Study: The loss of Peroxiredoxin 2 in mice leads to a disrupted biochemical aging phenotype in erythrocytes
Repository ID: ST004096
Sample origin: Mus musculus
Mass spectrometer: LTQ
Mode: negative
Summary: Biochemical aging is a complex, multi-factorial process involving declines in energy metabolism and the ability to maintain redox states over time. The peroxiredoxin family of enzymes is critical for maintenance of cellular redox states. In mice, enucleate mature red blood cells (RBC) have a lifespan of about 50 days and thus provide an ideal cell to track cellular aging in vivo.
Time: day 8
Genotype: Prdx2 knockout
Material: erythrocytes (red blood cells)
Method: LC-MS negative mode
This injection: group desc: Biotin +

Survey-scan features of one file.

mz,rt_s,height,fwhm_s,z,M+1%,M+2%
440.5,209,2.3e3,16,-,-,-
192.1,209,1.6e3,3,-,-,-
328.7,209,1.4e3,2,-,-,-
210.1,209,1.4e3,8,-,-,-
332.8,209,1.0e3,7,-,-,-
149.1,210,9.2e3,3,-,-,-
370.3,210,9.6e2,13,-,-,-
429.8,210,9.2e2,6,-,-,-
333.6,210,1.9e3,18,-,-,-
286.4,210,1.4e3,2,-,-,-
313.5,210,9.3e2,3,-,-,-
290.9,211,9.2e2,2,-,-,-
519.6,211,9.0e2,6,-,-,-
392.6,211,1.2e3,6,-,-,-
258.9,211,9.4e2,5,-,-,-
448.6,211,9.2e2,4,-,-,-
312.7,212,3.7e3,7,-,-,-
286.8,212,1.6e3,17,-,-,-
294.3,212,9.7e2,3,-,-,-
418.5,212,2.6e3,24,-,-,-
502.5,212,1.4e3,2,-,-,-
464.0,212,1.4e3,4,-,-,-
441.6,212,1.2e3,7,-,-,-
228.2,213,2.6e3,17,-,-,-
518.2,213,1.5e3,2,1,26,-
120.4,213,3.1e3,7,-,-,-
170.2,213,2.1e3,12,-,-,-
266.5,213,1.4e3,15,-,-,-
314.5,213,1.2e3,5,-,-,-
396.3,213,1.1e3,5,-,-,-
342.9,213,1.0e3,3,-,-,-
384.3,214,1.2e3,3,-,-,-
202.3,214,2.3e3,3,-,-,-
280.3,214,1.2e3,7,-,-,-
442.3,214,1.0e3,3,-,-,-
341.5,214,9.5e2,8,-,-,-
409.6,214,9.1e2,12,-,-,-
440.7,214,2.2e3,7,-,-,-
300.3,214,1.5e3,4,-,-,-
417.5,215,1.4e3,8,-,-,-
